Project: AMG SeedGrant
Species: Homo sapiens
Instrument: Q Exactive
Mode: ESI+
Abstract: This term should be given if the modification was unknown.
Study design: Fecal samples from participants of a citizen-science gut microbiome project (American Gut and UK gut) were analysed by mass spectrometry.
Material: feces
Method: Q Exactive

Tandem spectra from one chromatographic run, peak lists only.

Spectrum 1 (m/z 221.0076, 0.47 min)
79.914=1.1; 82.014=1.8; 90.977=14.2; 96.959=1.2; 100.025=13.6; 104.107=5.6; 118.035=1.8; 179.981=77.4; 197.992=100.0; 202.997=5.5; 203.051=1.7; 221.008=5.7

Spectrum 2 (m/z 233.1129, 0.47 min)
96.922=6.0; 137.071=4.2; 164.920=100.0; 167.081=1.6; 179.081=4.0; 197.092=9.3; 215.102=12.1; 233.113=67.0

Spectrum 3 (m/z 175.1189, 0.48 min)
84.045=1.3; 84.081=3.1; 106.951=0.5; 112.076=0.9; 112.087=4.9; 114.103=1.4; 115.087=1.8; 116.071=39.1; 129.066=1.7; 130.050=1.8; 130.086=3.9; 130.098=15.1; 130.123=0.5; 157.060=3.3; 157.108=5.2; 158.092=18.1; 175.119=100.0

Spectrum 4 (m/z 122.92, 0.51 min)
79.018=7.2; 81.045=1.7; 82.014=22.6; 88.023=3.5; 95.049=2.9; 100.025=100.0; 118.035=32.5; 119.019=1.2

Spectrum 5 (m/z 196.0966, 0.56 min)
81.034=2.6; 83.050=2.6; 84.960=0.7; 87.044=1.5; 96.045=39.3; 101.060=22.6; 110.060=1.5; 128.071=0.5; 150.091=1.8; 152.070=0.7; 172.941=0.6; 172.952=1.7; 172.992=0.5; 173.029=0.7; 178.086=2.0; 190.952=0.6; 196.097=100.0

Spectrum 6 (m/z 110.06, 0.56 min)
82.014=16.5; 82.066=1.5; 86.993=55.2; 100.025=63.7; 105.004=100.0; 110.060=90.1

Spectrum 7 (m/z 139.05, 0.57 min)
93.045=6.8; 95.061=13.5; 97.040=1.3; 98.976=1.1; 100.025=0.9; 119.018=1.5; 121.040=63.1; 128.019=1.9; 133.981=1.5; 137.028=1.0; 139.050=100.0

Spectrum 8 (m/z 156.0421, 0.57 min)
95.061=1.8; 96.969=1.2; 110.072=27.0; 112.053=2.1; 130.063=10.5; 138.055=0.6; 156.042=100.0

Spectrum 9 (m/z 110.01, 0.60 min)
82.014=21.5; 82.066=1.2; 86.993=66.7; 100.025=68.0; 105.004=100.0; 110.009=1.6

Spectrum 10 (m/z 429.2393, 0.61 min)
140.069=6.6; 276.791=5.9; 379.339=5.7; 429.242=100.0

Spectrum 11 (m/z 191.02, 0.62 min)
84.960=1.7; 98.975=1.0; 100.991=8.0; 105.963=1.1; 118.086=1.5; 119.002=18.3; 120.066=2.0; 122.925=1.2; 128.071=1.6; 137.012=10.2; 145.017=11.2; 161.012=1.3; 163.028=100.0; 173.092=1.0; 181.038=26.2; 185.997=1.7; 191.023=19.5

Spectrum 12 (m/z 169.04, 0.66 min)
84.960=3.4; 91.023=4.0; 98.035=4.8; 100.024=10.1; 105.003=4.5; 110.009=12.7; 118.035=5.9; 123.047=3.9; 126.030=27.1; 128.019=100.0; 141.041=51.2; 144.997=4.3; 145.998=4.1; 146.030=21.8; 151.060=4.5; 152.009=16.3; 152.071=12.1; 163.977=3.5

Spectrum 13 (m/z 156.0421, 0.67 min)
95.061=3.0; 100.025=2.8; 105.004=1.3; 110.072=50.7; 119.019=1.7; 128.019=3.8; 128.034=1.3; 128.071=1.6; 130.018=1.8; 130.063=8.0; 132.958=2.4; 133.017=1.3; 133.034=3.1; 142.035=2.3; 148.028=2.7; 150.968=2.6; 150.991=1.7; 156.042=100.0

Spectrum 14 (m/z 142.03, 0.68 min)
82.014=2.8; 86.993=5.3; 90.948=19.1; 97.969=1.8; 100.025=17.6; 101.009=1.9; 105.004=14.1; 108.959=3.5; 110.009=3.8; 113.964=100.0; 118.035=5.3; 118.943=1.6; 119.019=12.9; 123.014=3.2; 128.019=28.5; 131.974=38.5; 136.953=1.7; 137.029=2.6

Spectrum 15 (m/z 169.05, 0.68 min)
91.023=8.4; 98.035=8.5; 98.060=4.2; 100.024=9.7; 105.004=6.5; 110.009=12.9; 118.035=4.5; 123.047=11.4; 126.030=42.5; 128.019=100.0; 141.041=87.8; 144.998=8.7; 145.998=9.5; 146.030=21.7; 151.059=6.9; 152.009=22.6; 152.070=8.5; 160.066=4.5

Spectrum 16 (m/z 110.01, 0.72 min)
82.014=15.8; 82.066=1.4; 86.993=52.1; 87.004=12.2; 100.025=62.3; 105.004=100.0

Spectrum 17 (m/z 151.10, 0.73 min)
82.014=9.0; 86.993=9.4; 87.045=2.9; 89.060=69.7; 95.050=1.9; 100.025=35.3; 105.004=17.1; 107.070=2.2; 110.009=16.8; 118.035=11.5; 123.014=1.8; 123.044=3.2; 128.019=100.0; 133.032=3.3; 133.086=2.3; 146.030=16.4; 151.096=2.2

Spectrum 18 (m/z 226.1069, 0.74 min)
83.050=2.0; 85.065=2.2; 96.045=7.1; 101.060=14.3; 108.045=9.8; 110.072=1.5; 111.044=2.0; 126.055=25.0; 140.034=2.0; 156.077=2.0; 180.065=1.7; 180.101=2.7; 203.021=1.0; 208.061=2.5; 208.096=6.2; 209.128=2.4; 221.034=1.1; 226.107=100.0

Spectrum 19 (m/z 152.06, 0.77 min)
89.060=13.1; 90.063=25.0; 100.025=1.3; 101.025=5.1; 106.005=1.9; 110.035=1.7; 111.010=1.5; 119.036=2.0; 124.076=1.4; 128.019=3.0; 128.046=2.1; 128.986=3.4; 129.020=14.3; 134.060=2.1; 135.030=1.8; 135.044=1.4; 147.031=2.4; 152.057=100.0

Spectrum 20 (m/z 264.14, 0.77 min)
86.097=4.9; 131.058=3.9; 132.102=5.1; 144.102=2.0; 164.107=2.5; 179.972=1.6; 182.118=5.6; 190.071=2.2; 200.128=45.4; 210.113=2.7; 218.139=29.1; 228.123=52.1; 235.997=2.5; 246.093=2.6; 246.133=100.0

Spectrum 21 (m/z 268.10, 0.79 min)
118.086=28.0; 136.062=100.0; 137.046=1.2; 152.057=24.3; 216.991=3.7; 226.973=1.9; 244.982=1.7; 268.101=19.1

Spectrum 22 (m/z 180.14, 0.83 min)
80.050=2.3; 93.070=0.9; 101.060=1.8; 113.084=1.6; 121.065=84.7; 131.055=1.9; 157.018=2.4; 162.091=2.0; 180.138=100.0

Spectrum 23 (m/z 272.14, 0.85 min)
86.097=1.5; 111.045=1.1; 141.102=1.1; 142.086=1.2; 158.092=7.7; 166.097=16.1; 175.119=1.2; 180.113=1.4; 184.109=1.7; 186.124=3.4; 212.103=100.0; 226.070=2.6; 229.129=13.0; 254.102=3.4

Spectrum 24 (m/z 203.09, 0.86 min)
86.097=100.0; 100.076=2.4; 171.063=66.7; 179.979=2.3; 193.028=1.3; 197.991=2.5; 203.089=35.2

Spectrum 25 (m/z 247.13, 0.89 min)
84.045=15.1; 86.097=6.3; 98.985=1.9; 118.086=100.0; 129.103=3.4; 130.050=11.5; 144.102=2.0; 156.102=3.6; 158.081=3.6; 177.043=5.0; 183.113=8.1; 184.097=19.6; 201.130=1.8; 211.108=3.6; 221.069=2.1; 229.069=11.4; 229.118=8.5; 230.102=18.4

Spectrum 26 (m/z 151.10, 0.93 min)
82.014=6.2; 86.993=8.4; 89.060=62.8; 95.050=3.9; 100.025=36.2; 105.004=15.3; 107.071=2.4; 107.086=1.0; 110.009=12.4; 118.035=11.6; 123.014=3.9; 123.044=8.3; 128.019=100.0; 133.086=2.1; 146.030=18.6; 151.096=4.0

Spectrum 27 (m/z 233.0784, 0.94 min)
86.097=4.7; 132.102=0.8; 161.011=0.6; 187.144=2.3; 213.908=0.6; 215.089=13.0; 233.078=100.0

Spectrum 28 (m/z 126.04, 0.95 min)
84.960=100.0; 91.023=3.4; 102.949=2.2; 102.971=19.9; 104.031=3.7; 113.036=5.5; 119.002=1.5; 120.981=7.9; 126.044=10.2

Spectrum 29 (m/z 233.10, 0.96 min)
86.097=24.7; 132.102=14.7; 187.144=18.2; 215.089=63.3; 215.140=5.2; 233.099=100.0

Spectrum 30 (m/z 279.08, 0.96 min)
116.071=4.5; 119.001=1.3; 130.086=2.7; 136.076=4.1; 149.023=19.0; 150.058=3.5; 158.060=2.8; 163.028=9.7; 167.034=1.1; 181.038=1.3; 189.043=6.1; 207.054=20.6; 215.138=1.3; 225.064=1.0; 233.069=100.0; 251.080=84.1; 261.085=3.0; 261.153=1.2

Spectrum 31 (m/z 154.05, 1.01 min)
80.946=1.3; 109.959=1.3; 112.972=1.6; 116.966=15.5; 126.055=4.8; 130.982=100.0; 139.982=1.4; 154.050=88.9

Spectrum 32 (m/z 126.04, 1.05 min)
84.938=1.4; 84.960=100.0; 91.023=6.3; 100.029=2.5; 100.992=1.1; 102.949=3.1; 102.971=20.1; 104.031=8.5; 113.036=14.0; 117.039=2.5; 119.002=2.9; 120.981=8.1; 126.044=23.2

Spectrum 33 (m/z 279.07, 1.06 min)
116.071=5.2; 119.002=2.1; 130.087=1.2; 136.076=4.0; 149.023=18.9; 163.028=8.9; 167.035=2.5; 181.039=1.2; 189.043=5.8; 207.054=22.5; 215.140=3.0; 233.069=100.0; 251.080=84.3; 279.074=36.5

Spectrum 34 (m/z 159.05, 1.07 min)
88.969=16.9; 89.940=3.6; 90.948=14.0; 105.935=3.4; 106.979=2.4; 107.951=14.5; 108.959=4.1; 113.060=2.9; 113.108=6.9; 114.972=8.8; 117.935=2.1; 123.946=2.2; 125.961=20.4; 128.951=100.0; 130.982=4.4; 135.945=52.3; 146.961=61.7; 153.956=36.2

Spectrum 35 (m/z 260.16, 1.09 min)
83.061=9.0; 84.045=7.5; 86.097=25.4; 96.045=21.0; 128.070=9.6; 132.102=17.6; 140.070=5.0; 143.118=20.1; 147.112=7.2; 157.133=4.9; 165.055=9.3; 171.113=10.7; 196.131=13.3; 197.128=39.1; 214.107=6.3; 214.144=71.7; 242.150=100.0; 243.134=53.2

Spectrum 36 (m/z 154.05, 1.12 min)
109.959=1.1; 110.060=1.3; 112.972=1.5; 116.966=12.2; 126.055=3.2; 130.982=82.8; 136.039=1.0; 139.982=1.5; 154.050=100.0

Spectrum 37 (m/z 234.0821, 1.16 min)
75.064=26.0; 84.938=4.3; 87.100=6.2; 88.022=5.9; 96.870=4.6; 132.102=21.4; 133.105=34.9; 146.027=73.0; 188.075=4.7; 188.092=9.1; 188.131=7.2; 188.147=46.0; 192.033=100.0; 198.076=5.5; 216.091=33.4; 216.123=7.0; 216.142=25.6; 234.081=65.2

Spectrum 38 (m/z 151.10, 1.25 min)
82.014=6.4; 86.993=8.3; 89.060=66.1; 95.050=3.2; 95.086=2.3; 100.025=35.3; 105.004=18.6; 105.070=2.8; 110.009=13.1; 116.966=2.0; 117.966=2.7; 118.035=13.9; 123.014=2.9; 123.044=2.5; 123.081=2.4; 128.019=100.0; 146.030=16.7; 151.097=1.8

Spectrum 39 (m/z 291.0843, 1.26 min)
87.050=0.7; 113.963=1.0; 173.128=1.2; 174.132=0.8; 175.864=0.9; 177.042=1.0; 202.126=1.4; 205.038=0.9; 211.930=3.1; 221.069=1.6; 247.085=1.0; 262.773=1.0; 267.883=1.8; 273.094=14.6; 291.082=100.0

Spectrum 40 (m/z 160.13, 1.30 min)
90.055=1.8; 90.948=12.5; 97.969=1.5; 100.076=3.4; 101.060=9.7; 108.959=1.8; 113.964=100.0; 125.961=1.8; 128.951=2.2; 129.953=3.3; 131.974=39.6; 141.959=9.1; 142.086=1.6; 147.963=2.8; 148.977=1.6; 160.133=38.2

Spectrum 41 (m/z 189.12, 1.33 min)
86.097=80.4; 126.092=3.9; 132.102=100.0; 137.987=1.2; 143.118=80.8; 165.982=5.7; 171.113=1.8; 189.123=9.5

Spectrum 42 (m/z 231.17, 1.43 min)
84.081=1.2; 86.097=100.0; 118.086=1.4; 129.102=2.8; 141.066=1.1; 185.165=4.0; 192.910=1.3; 213.123=4.9; 231.170=14.4

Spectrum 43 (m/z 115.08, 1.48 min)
79.055=1.6; 87.045=3.5; 88.969=2.5; 89.063=1.5; 90.087=1.4; 90.948=6.6; 91.922=1.4; 91.949=3.5; 97.029=1.6; 97.065=100.0

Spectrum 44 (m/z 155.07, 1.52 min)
81.071=4.8; 83.931=5.9; 85.946=5.5; 90.948=21.0; 102.949=2.8; 103.957=6.0; 109.065=6.9; 109.102=4.8; 111.045=2.9; 113.964=100.0; 119.951=7.1; 126.972=7.2; 131.952=7.3; 131.974=46.5; 131.982=7.0; 140.951=2.9; 149.962=18.2; 155.070=6.5

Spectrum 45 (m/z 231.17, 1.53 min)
86.097=100.0; 118.087=2.2; 185.165=3.8; 231.170=12.0

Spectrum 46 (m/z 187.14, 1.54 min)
86.097=44.9; 88.022=9.6; 90.948=16.3; 105.935=34.9; 118.942=7.8; 118.968=10.2; 119.975=14.4; 123.945=30.8; 128.107=79.9; 128.951=34.0; 135.945=13.0; 136.953=8.8; 145.133=100.0; 146.961=21.8; 153.956=11.3; 163.940=72.4; 169.097=12.2; 181.951=48.6

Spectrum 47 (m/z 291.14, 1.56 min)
86.064=1.3; 93.110=1.7; 133.018=2.9; 142.952=1.5; 146.046=1.6; 177.043=7.4; 207.055=1.8; 216.054=1.5; 221.069=9.2; 247.085=7.3; 265.096=2.0; 267.882=2.3; 273.094=24.9; 291.139=100.0

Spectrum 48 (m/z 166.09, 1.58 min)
103.055=2.8; 107.050=2.5; 120.081=100.0; 131.049=4.4; 139.982=1.1; 142.967=18.3; 142.980=3.4; 146.041=2.0; 149.060=1.1; 166.086=10.1

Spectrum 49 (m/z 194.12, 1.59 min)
81.001=2.3; 107.050=4.2; 135.045=11.3; 141.971=8.4; 142.979=13.1; 170.973=31.5; 188.924=3.0; 194.117=100.0

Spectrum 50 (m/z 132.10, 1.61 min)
86.097=100.0; 90.904=1.7; 90.948=11.4; 99.004=2.2; 108.959=1.8; 113.964=15.5; 122.019=3.8; 132.102=3.5

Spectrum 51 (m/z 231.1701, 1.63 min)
86.097=100.0; 118.086=4.4; 132.102=3.5; 185.165=7.2; 231.170=19.3

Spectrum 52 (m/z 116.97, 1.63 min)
80.946=16.3; 98.956=6.9; 100.113=11.0; 112.128=3.3; 116.966=100.0

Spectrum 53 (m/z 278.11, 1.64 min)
86.039=7.9; 111.896=8.5; 159.166=9.0; 204.084=8.2; 208.989=100.0; 213.923=10.7; 260.118=89.3

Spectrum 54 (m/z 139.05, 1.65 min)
79.949=6.6; 91.023=12.6; 93.070=6.4; 97.960=3.8; 100.029=3.7; 100.991=4.7; 104.031=26.0; 113.036=39.1; 113.964=4.2; 115.970=51.4; 116.972=6.8; 117.038=13.4; 119.002=12.4; 121.028=4.2; 126.044=100.0; 135.049=6.0; 137.012=6.2; 139.051=70.3

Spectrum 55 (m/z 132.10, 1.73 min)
86.097=100.0; 89.002=2.4; 90.904=2.0; 90.948=11.6; 99.004=2.1; 108.959=2.9; 113.964=21.0; 122.019=5.2; 132.102=3.2

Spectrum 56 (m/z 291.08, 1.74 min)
132.065=5.8; 177.043=11.7; 203.059=1.7; 221.070=13.5; 245.150=2.9; 247.085=6.2; 257.841=1.5; 265.096=3.3; 267.883=2.9; 273.095=10.1; 275.103=1.5; 291.081=100.0

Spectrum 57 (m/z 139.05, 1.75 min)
79.950=3.7; 91.023=15.6; 93.070=3.7; 100.028=3.4; 100.991=1.6; 104.031=27.9; 113.036=43.4; 113.964=5.4; 115.970=38.3; 116.972=5.2; 117.039=13.7; 119.002=12.1; 121.029=5.1; 122.041=3.0; 126.044=100.0; 135.049=8.3; 137.012=5.7; 139.051=68.5

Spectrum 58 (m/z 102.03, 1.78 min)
77.916=2.2; 78.998=10.6; 79.018=100.0; 84.045=3.9; 85.029=3.3; 85.066=3.5; 88.024=60.5; 91.002=2.9; 97.008=59.5; 97.029=2.7

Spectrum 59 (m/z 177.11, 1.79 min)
88.969=15.1; 89.060=52.0; 90.948=2.4; 107.951=12.6; 113.964=2.7; 114.972=13.1; 115.076=3.9; 125.961=13.5; 128.951=100.0; 129.129=2.7; 135.945=37.2; 146.961=64.7; 149.023=18.4; 153.956=35.1; 153.998=5.7; 158.961=21.5; 177.112=12.3

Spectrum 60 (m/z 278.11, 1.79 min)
93.898=1.8; 138.843=1.6; 179.984=1.9; 208.989=43.0; 213.922=3.3; 254.909=2.5; 260.053=2.4; 260.118=11.0; 278.107=100.0

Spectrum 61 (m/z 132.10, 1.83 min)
86.097=100.0; 89.002=3.1; 90.904=2.1; 90.948=13.3; 98.008=1.0; 99.004=2.6; 107.951=1.0; 108.959=3.0; 113.964=24.5; 122.019=7.6; 125.961=2.1; 126.962=2.3; 132.102=4.1

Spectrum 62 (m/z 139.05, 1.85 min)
79.949=3.8; 82.018=3.1; 91.023=14.9; 93.070=2.2; 100.028=4.4; 100.991=3.8; 104.031=26.3; 113.036=36.0; 113.964=3.3; 115.970=23.8; 116.972=2.6; 117.039=14.6; 119.002=11.6; 121.028=2.0; 126.044=100.0; 135.049=5.4; 137.012=6.6; 139.051=73.6

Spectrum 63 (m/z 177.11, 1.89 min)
88.969=15.2; 89.060=67.3; 90.948=4.7; 105.070=2.4; 107.951=9.3; 114.972=11.2; 115.076=3.1; 125.961=11.7; 128.951=100.0; 131.085=2.4; 133.086=3.8; 135.945=48.6; 146.961=55.2; 149.023=21.0; 153.956=22.2; 153.997=3.3; 158.962=22.8; 177.113=17.4

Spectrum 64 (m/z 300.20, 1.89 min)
87.045=4.5; 89.060=27.0; 131.071=1.5; 133.086=30.1; 151.097=2.0; 177.112=7.6; 195.123=2.0; 219.123=5.8; 237.134=1.6; 239.149=100.0; 244.069=1.2; 255.133=7.3; 283.176=4.2

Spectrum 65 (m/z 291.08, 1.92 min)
95.023=0.6; 132.066=2.7; 133.017=3.3; 151.027=0.7; 177.044=11.2; 195.054=2.9; 203.059=2.7; 207.053=1.9; 221.069=16.6; 233.069=1.4; 245.149=2.5; 247.085=7.5; 251.079=1.0; 259.115=2.9; 265.096=5.7; 267.882=1.3; 273.095=3.7; 291.080=100.0

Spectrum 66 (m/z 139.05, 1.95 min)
79.949=10.4; 91.023=12.6; 93.070=4.6; 95.050=5.6; 104.031=32.6; 111.044=4.8; 113.036=41.3; 113.964=4.4; 115.970=71.0; 116.972=8.7; 117.039=15.2; 119.002=12.2; 121.029=7.0; 126.044=100.0; 131.974=4.5; 135.049=7.4; 137.012=6.7; 139.051=78.6

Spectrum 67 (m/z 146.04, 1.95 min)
82.066=2.4; 84.081=2.4; 90.948=5.4; 91.023=8.3; 100.028=4.8; 104.031=27.5; 111.020=2.4; 113.036=35.3; 117.038=22.5; 118.065=4.4; 118.967=12.2; 120.026=7.9; 126.044=100.0; 133.017=5.0; 133.033=33.8; 135.049=6.9; 142.038=3.7; 146.041=53.0

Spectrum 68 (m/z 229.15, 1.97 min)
86.097=44.8; 116.071=100.0; 183.113=2.5

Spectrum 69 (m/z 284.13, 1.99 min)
89.060=19.4; 103.039=2.1; 133.086=26.6; 151.097=2.6; 177.112=6.0; 195.122=2.3; 221.102=2.6; 239.149=100.0; 267.108=1.1

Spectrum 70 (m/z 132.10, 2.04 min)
86.061=1.0; 86.097=100.0; 89.940=1.1; 90.904=3.2; 90.948=21.0; 99.004=4.3; 104.050=1.1; 107.951=1.3; 108.951=1.3; 108.958=3.1; 113.964=34.3; 114.055=1.1; 122.019=11.6; 125.961=1.1; 126.962=1.0; 132.102=4.1

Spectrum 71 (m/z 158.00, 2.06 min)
78.998=5.8; 84.045=1.2; 84.081=1.2; 88.953=1.3; 97.008=27.3; 102.092=4.2; 106.992=42.0; 111.969=12.9; 112.076=3.5; 112.112=1.3; 125.003=100.0; 129.979=6.0; 140.107=4.7; 155.054=1.0; 158.003=1.5

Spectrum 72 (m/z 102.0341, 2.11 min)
78.998=14.6; 79.018=100.0; 84.045=4.8; 85.029=4.1; 88.023=54.1; 90.001=5.5; 97.008=79.0; 99.006=3.7; 100.006=3.2

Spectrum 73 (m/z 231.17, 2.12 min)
84.081=2.9; 84.960=3.5; 86.097=100.0; 129.102=3.1; 132.102=14.9; 185.165=13.2; 192.911=2.4; 202.067=3.1; 208.028=4.8; 220.904=3.2; 231.170=47.3

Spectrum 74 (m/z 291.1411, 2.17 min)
259.115=51.6; 267.882=1.2; 273.095=8.7; 291.141=100.0
